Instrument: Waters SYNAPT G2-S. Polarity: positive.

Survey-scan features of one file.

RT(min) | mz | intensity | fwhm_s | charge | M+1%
18.60 | 710.179 | 4.1e2 | 6 | - | -
18.61 | 515.515 | 8.2e2 | 17 | - | -
18.61 | 1170.287 | 7.8e2 | 22 | - | -
18.61 | 654.218 | 5.0e2 | 8 | - | -
18.61 | 132.015 | 3.9e2 | 4 | - | -
18.61 | 391.038 | 4.2e2 | 10 | - | -
18.61 | 983.214 | 4.1e2 | 4 | - | -
18.62 | 909.223 | 7.6e2 | 3 | - | -
18.62 | 1023.240 | 5.6e2 | 5 | - | -
18.62 | 688.159 | 5.5e2 | 3 | - | -
18.64 | 801.205 | 4.5e2 | 10 | - | -
18.65 | 1169.279 | 6.5e2 | 5 | - | -
18.65 | 983.240 | 6.3e2 | 2 | - | -
18.65 | 178.055 | 4.6e2 | 11 | - | -
18.65 | 689.169 | 3.7e2 | 6 | - | -
18.66 | 1097.264 | 7.2e2 | 9 | 1 | 100
18.66 | 279.128 | 4.3e2 | 5 | - | -
18.66 | 103.020 | 7.1e2 | 10 | - | -
18.66 | 801.216 | 4.9e2 | 6 | - | -
18.66 | 710.167 | 4.6e2 | 4 | - | -
18.67 | 984.228 | 6.4e2 | 8 | - | -
18.67 | 876.226 | 6.0e2 | 14 | - | -
18.67 | 242.278 | 5.2e2 | 5 | - | -
18.67 | 1172.294 | 5.2e2 | 5 | - | -
18.67 | 1170.303 | 4.5e2 | 3 | - | -
18.67 | 347.170 | 3.8e2 | 4 | - | -
18.67 | 1059.251 | 3.8e2 | 3 | - | -
18.68 | 762.188 | 6.7e2 | 5 | - | -
18.70 | 607.034 | 6.7e2 | 5 | - | -
18.70 | 1058.232 | 4.8e2 | 5 | - | -
18.71 | 442.043 | 4.5e2 | 6 | - | -
18.73 | 837.205 | 5.1e2 | 4 | - | -
18.73 | 710.179 | 4.4e2 | 4 | - | -
18.73 | 487.490 | 3.9e2 | 7 | - | -
18.73 | 1024.254 | 7.1e2 | 5 | - | -
18.73 | 836.189 | 4.6e2 | 4 | 1 | 56
18.73 | 539.140 | 4.5e2 | 5 | - | -
18.73 | 1172.295 | 4.4e2 | 4 | - | -
18.74 | 1171.276 | 7.6e2 | 4 | - | -
18.77 | 711.038 | 4.0e2 | 14 | - | -
